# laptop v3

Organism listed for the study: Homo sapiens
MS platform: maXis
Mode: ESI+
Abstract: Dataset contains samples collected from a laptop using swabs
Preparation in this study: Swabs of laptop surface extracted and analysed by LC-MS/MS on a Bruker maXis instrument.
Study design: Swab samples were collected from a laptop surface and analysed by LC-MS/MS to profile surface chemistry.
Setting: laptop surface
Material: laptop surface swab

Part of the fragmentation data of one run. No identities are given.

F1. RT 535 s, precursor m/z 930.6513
strong (>30%): 930.6503
medium (5-30%): 928.7092 928.6307 928.5545 927.7927 927.7283 927.7183 927.6926 927.6191 927.1561 926.7468 926.1392 901.1348 885.7460 728.8137 712.9565 702.9008 670.8998 658.9981 641.2269 566.8696 498.9305 498.8987 483.8397 449.2659 367.1873 365.1401 362.9255 311.2880 266.0101 265.9649 239.1007 228.9588 226.9511 200.9548 158.1197

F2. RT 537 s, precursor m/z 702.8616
strong (>30%): 226.9513 158.9642
medium (5-30%): 700.5126 657.4833 617.4573 583.4914 509.8480 446.3651 437.8729 391.2009 385.2609 380.2616 377.3781 373.2176 367.1685 362.9264 359.2140 290.1085 265.9725 265.1677 248.2077 235.1232 230.1159 227.0283 222.9805 216.9200 214.9712 210.9142 192.9216 163.0081 161.0212 160.8194 151.9596 132.9883 129.9884 90.9728

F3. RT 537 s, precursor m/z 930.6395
strong (>30%): 930.6509 927.7131
medium (5-30%): 929.0228 928.7414 928.7071 926.6577 925.7284 900.6938 893.1897 844.6119 811.3176 795.5627 770.8594 756.9814 710.8559 659.2335 522.8845 520.1052 506.9336 498.9011 465.2354 430.9134 411.4889 362.9284 360.8818 349.2511 339.0346 335.1590 326.0368 320.0395 267.1597 265.9622 265.1515 226.9833 226.9512 197.9785

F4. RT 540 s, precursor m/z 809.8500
strong (>30%): 469.9241 401.9350 304.9773 265.9630 226.9524 158.9642
medium (5-30%): 807.0805 788.8634 788.5450 783.8613 782.9095 772.1191 742.0269 725.5275 677.0079 673.8995 647.5833 644.9090 541.8936 537.9110 498.8933 476.1898 430.9146 399.0712 365.1140 362.9274 335.0500 333.9496 294.9476 283.0728 270.9820 243.9498 242.9229 200.9612 90.9771 75.9410

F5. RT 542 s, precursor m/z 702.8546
strong (>30%): 226.9504 158.9638
medium (5-30%): 700.5187 699.6028 666.9662 633.1361 631.5359 539.2952 530.4650 431.9471 421.2111 393.1228 374.8754 362.9503 362.9208 361.7703 335.2648 305.0919 295.0031 291.8930 242.8516 225.0218 196.9782 191.0645 173.1519 155.9420 130.1622 129.9924 93.0660

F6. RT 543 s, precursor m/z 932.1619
strong (>30%): 932.1607 930.6582 928.7079
medium (5-30%): 929.7299 929.0900 927.7307 923.9570 795.5128 635.3898 560.5072 510.8007 505.3989 474.9105 447.9044 430.9173 430.2459 429.2236 400.2957 366.1521 352.8841 337.9245 316.2268 265.9942 265.9622 252.8726 248.1202 227.9552 226.9505 218.9252 200.7950 197.1122 187.1486 158.9676 129.9858 127.1084 47.9880

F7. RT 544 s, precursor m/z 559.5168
strong (>30%): 559.5137
medium (5-30%): 557.4457 556.5634 554.4167 457.8400 433.2203 409.1442 404.6516 393.9744 359.2250 357.1437 354.1100 317.7700 306.0370 292.6915 291.8824 221.9748 218.0841 185.0568 182.8963 158.9635 129.9919 106.9647

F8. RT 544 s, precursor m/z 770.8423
strong (>30%): 430.9154 362.9248 226.9509
medium (5-30%): 769.0378 768.5300 767.6212 766.7068 756.1329 727.5579 589.4142 566.8879 558.7516 531.0323 500.9290 498.8971 473.0525 429.9773 401.9280 400.7090 388.9344 363.9242 362.0346 325.9755 322.2879 320.8651 317.9331 294.9412 268.9605 265.9647 257.0381 243.2388 227.9570 203.0609 193.1176 158.9660 94.0082

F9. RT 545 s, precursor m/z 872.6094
strong (>30%): 872.6090 869.6675 605.9016 430.9158 265.9603 226.9493
medium (5-30%): 870.6685 869.6087 853.8309 835.0964 819.1174 795.8143 718.0308 634.9677 634.8741 566.8895 560.5109 559.5156 537.9040 498.8959 469.9205 465.6639 465.1877 464.3174 453.8701 403.9398 401.9344 362.9265 354.7313 335.1477 333.9482 331.1660 294.9423 214.1289 158.9595 122.0501

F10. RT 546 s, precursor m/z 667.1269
strong (>30%): 667.1228 430.9059 226.9516 158.9671
medium (5-30%): 665.5090 664.4509 630.4409 628.7394 628.4456 603.7570 498.8836 465.1920 380.1914 378.8936 362.9316 329.1318 311.2965 300.9893 297.2783 296.9904 296.0487 283.2690 275.9842 265.9658 232.0503 227.9548 218.9235 216.9432 197.9783 195.1540 164.9228 149.0175 133.9508 129.9828

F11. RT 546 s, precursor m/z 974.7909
strong (>30%): 971.7245 566.8811 430.9131 362.9227 226.9513
medium (5-30%): 971.6185 970.6827 969.6235 953.6028 904.1696 845.8309 810.7951 770.8716 702.8817 702.8520 673.9085 644.9332 642.9249 634.8756 605.9375 596.8578 498.8962 482.9825 469.9207 461.2416 459.8949 431.1243 422.9426 406.0488 401.9378 313.0341 294.9320 265.9622 255.2876 243.2077 135.0231

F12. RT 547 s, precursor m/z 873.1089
strong (>30%): 873.1135 430.9079 265.9575 226.9493
medium (5-30%): 871.4800 870.5827 869.1005 839.6088 838.8657 838.6008 811.6457 810.6772 764.7761 740.9219 739.1367 736.3281 589.4486 579.4156 566.8865 560.5354 559.5145 537.9014 515.8872 469.9227 459.0624 401.9454 391.9131 362.9269 294.9356 293.9894 270.9837 259.9125 256.9682 227.9491 158.9638 129.9830

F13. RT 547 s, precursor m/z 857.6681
strong (>30%): 857.6668 265.9571
medium (5-30%): 856.0874 854.0986 752.8891 695.2908 601.4278 568.6956 559.5281 515.0068 502.8799 501.2990 443.2909 398.8049 392.9177 376.2047 367.0733 362.9219 352.9064 341.0570 338.9560 323.2064 323.1707 304.9702 299.2293 247.1187 244.9322 243.9396 227.9671 226.9530 205.0809 198.9794 158.9621 135.0048 129.9888 129.8628

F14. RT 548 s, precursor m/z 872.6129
strong (>30%): 872.6139 362.9288 226.9503
medium (5-30%): 870.5835 870.3378 869.6663 869.6002 865.7444 835.9595 783.4713 635.9058 573.3666 566.8768 559.5139 537.9170 517.8854 499.9019 498.8974 486.9068 486.0077 469.9236 430.9184 401.9342 364.9314 326.9459 314.0486 304.9633 294.9434 266.0168 265.9650 265.2357 227.9502 226.9896 191.1139 162.8482 158.9633

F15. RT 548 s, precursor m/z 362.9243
strong (>30%): 243.1016 226.9494 213.0161 158.9623 140.0441
medium (5-30%): 361.2593 361.0745 343.2272 343.1903 337.1790 333.2069 331.1895 329.1718 328.2668 326.2092 326.0404 319.2112 297.1072 294.9312 293.1342 289.2116 280.9221 279.1584 248.1545 207.8812 191.0565 165.0712 159.9732 144.9650 143.0868 95.8645 92.9796 90.9752 86.9392 79.9240 45.0398

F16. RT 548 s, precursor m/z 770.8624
strong (>30%): 430.9165 362.9277 226.9528
medium (5-30%): 768.5616 768.0433 767.5469 758.7990 745.5082 744.2057 743.7446 729.5554 725.8485 712.6916 706.5097 695.5267 677.4578 634.8741 566.9042 556.8500 499.8914 498.8953 471.3461 470.9274 461.3917 363.0648 298.0025 294.9419 255.0623 227.9505 220.9422 158.9641 140.9775 101.0976 84.0452

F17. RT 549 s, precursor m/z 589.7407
strong (>30%): 589.7392 587.5527
medium (5-30%): 588.1216 587.4279 586.5408 586.4265 585.4481 574.4862 570.0621 507.0410 498.9109 451.2731 440.9409 401.9502 379.9205 336.9192 304.9728 303.1982 282.9790 277.1917 265.9722 249.9402 247.1281 226.9594 204.9101 167.9451 95.9794

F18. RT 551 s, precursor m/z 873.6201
strong (>30%): 873.6118 871.1066 430.9052 401.9462 265.9612 226.9505 129.9853
medium (5-30%): 871.6892 871.6271 871.3591 870.6595 869.6593 843.5952 814.7023 770.8647 728.4924 725.5540 673.9067 634.8727 605.9042 597.5001 582.4352 566.8954 524.8281 489.1385 469.9242 437.8689 386.9333 366.1367 362.9281 359.1198 299.2190 294.9381 198.9557 175.7970 158.9640

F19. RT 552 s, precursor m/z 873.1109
strong (>30%): 873.1133
medium (5-30%): 870.6788 869.6608 605.8950 596.1054 566.8839 560.5160 559.8892 498.8839 469.9199 433.9119 430.9171 401.9341 362.9225 333.9632 326.8882 294.9438 265.9602 230.2274 226.9524
weak (<5%): 819.5391 814.1342 706.6150 563.4718 511.3980 465.2051 460.9131 407.0795 380.0094 363.9214 311.0040 215.9165 197.9672

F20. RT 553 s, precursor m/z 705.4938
strong (>30%): 362.9281 226.9511
medium (5-30%): 703.5001 703.2307 702.5295 702.2392 688.7096 687.1553 686.4637 686.1965 686.1534 675.9728 666.8011 663.4624 628.4307 612.9094 567.9172 550.0476 536.2832 430.9118 367.0312 365.1335 364.9198 363.9232 294.9310 265.9612 256.9585 234.8609 228.9528 227.9588 188.9591 165.9050 159.9663 158.9671 124.8429 73.9594

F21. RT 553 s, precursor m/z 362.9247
strong (>30%): 226.9486 158.9653
medium (5-30%): 361.3612 361.2747 361.2324 361.1797 360.2431 329.1136 318.2415 318.2060 317.1604 301.2066 276.1394 257.2197 255.1889 253.1220 252.8689 252.8215 243.1053 235.1198 215.9864 159.9628 143.8249 130.9254 129.9828 111.8503 90.9713 55.0404

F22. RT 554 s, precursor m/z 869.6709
strong (>30%): 869.6699 867.6719 430.9115 226.9516
medium (5-30%): 868.1426 867.5797 867.1006 866.6289 866.5634 865.2575 849.8084 804.6288 758.8635 732.8799 722.4440 669.1080 602.5602 596.9985 581.9400 557.9401 504.8485 498.9016 472.9018 459.9063 447.3255 430.9709 407.3560 362.9273 353.0478 352.8983 326.0076 265.9583 243.1704 173.1123 158.9660 59.9427

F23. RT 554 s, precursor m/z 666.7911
strong (>30%): 666.7930 226.9514
medium (5-30%): 664.4687 664.2815 663.7742 663.4953 663.4512 651.4437 629.3527 628.1011 601.4185 566.9043 538.1540 523.8527 493.8814 431.9379 430.9088 381.9614 379.2419 362.9218 324.1253 312.9249 311.2945 308.7004 300.1617 286.9969 283.2649 268.8554 265.9649 243.9338 222.9564 191.0312

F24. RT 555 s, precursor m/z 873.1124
strong (>30%): 873.1134
medium (5-30%): 871.5967 871.5652 870.6592 870.3958 869.6628 634.8685 605.9016 566.8918 498.9073 430.9078 401.9438 362.9286 297.9137 294.9416 265.9636 226.9499 158.9617
weak (<5%): 871.1332 869.0804 862.0925 853.5483 847.2216 842.7705 773.1479 764.5791 700.5767 621.0756 537.9055 512.9786 469.9260 379.0919 363.9255 328.9630 129.9932 90.9772

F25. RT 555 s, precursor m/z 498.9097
strong (>30%): 226.9518 158.9647
medium (5-30%): 496.3209 435.0568 430.9189 427.2651 383.6511 365.1435 362.9258 333.2146 333.1747 323.0674 305.9820 293.9012 255.1262 255.0658 236.9811 231.0462 230.0800 227.9585 225.7719 221.0903 216.9233 197.9899 191.0564 182.8940 159.8602 146.8242 129.9833 122.1097 90.9753 81.8880 55.9040

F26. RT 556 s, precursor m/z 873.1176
strong (>30%): 873.1147
medium (5-30%): 871.6130 870.6757 869.6639 498.9656 498.9059 430.9116 401.9373 362.9253 294.9456 265.9634 226.9562 158.9648
weak (<5%): 871.5700 870.8919 870.5723 869.9767 862.7596 861.3000 857.3010 605.8904 601.1871 600.7240 582.0050 566.8935 529.8893 437.1876 431.9106 351.2544 335.2693 265.1264 261.1458 184.0660 142.9350 129.9922

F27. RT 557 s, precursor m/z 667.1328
strong (>30%): 667.1292 226.9529 158.9652
medium (5-30%): 665.5781 665.5069 665.4537 664.1410 663.4903 663.4340 661.5095 651.7005 644.7742 628.7969 603.0169 592.4958 566.9087 536.9392 516.8557 499.9063 458.3482 430.9135 386.9305 379.2397 375.9590 362.9204 358.9475 357.2316 331.1384 283.2625 260.9081 255.9531 228.9504 177.0441 129.9856

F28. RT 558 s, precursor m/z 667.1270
strong (>30%): 667.1226 665.4402 311.3015 226.9513 158.9690
medium (5-30%): 665.5923 665.4944 664.3957 661.8301 652.2016 649.4469 634.8536 592.8043 589.4055 532.9733 520.2008 451.2903 430.9179 362.9276 329.2478 327.0324 312.3032 284.2686 283.2610 279.1619 245.1098 216.9231 206.0304 204.1992 192.8526 159.9657 129.9944 107.9645 90.9847

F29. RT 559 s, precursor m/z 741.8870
strong (>30%): 738.5130 401.9380 362.9254 333.9492 265.9592 226.9517
medium (5-30%): 739.7101 739.0362 721.4858 686.5305 682.9608 649.7712 605.8950 469.9305 431.9428 430.9148 429.2853 423.2541 404.9021 323.0027 319.2397 310.8675 291.1629 291.0679 282.9591 266.9690 266.0201 264.9757 200.9544 197.9788 158.9659 65.9993

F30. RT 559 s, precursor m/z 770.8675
strong (>30%): 430.9087 226.9504
medium (5-30%): 768.6174 768.0511 767.6236 760.4764 736.0119 716.5460 690.4753 638.8832 634.8752 614.4273 526.0361 498.9790 498.8963 489.3102 485.1096 467.5461 431.0630 401.9395 391.9168 363.9308 362.9213 305.0120 304.9738 294.9381 270.1029 265.9638 264.9477 223.0994 221.0221 219.9502 198.9871 158.9661 129.9885 65.9395
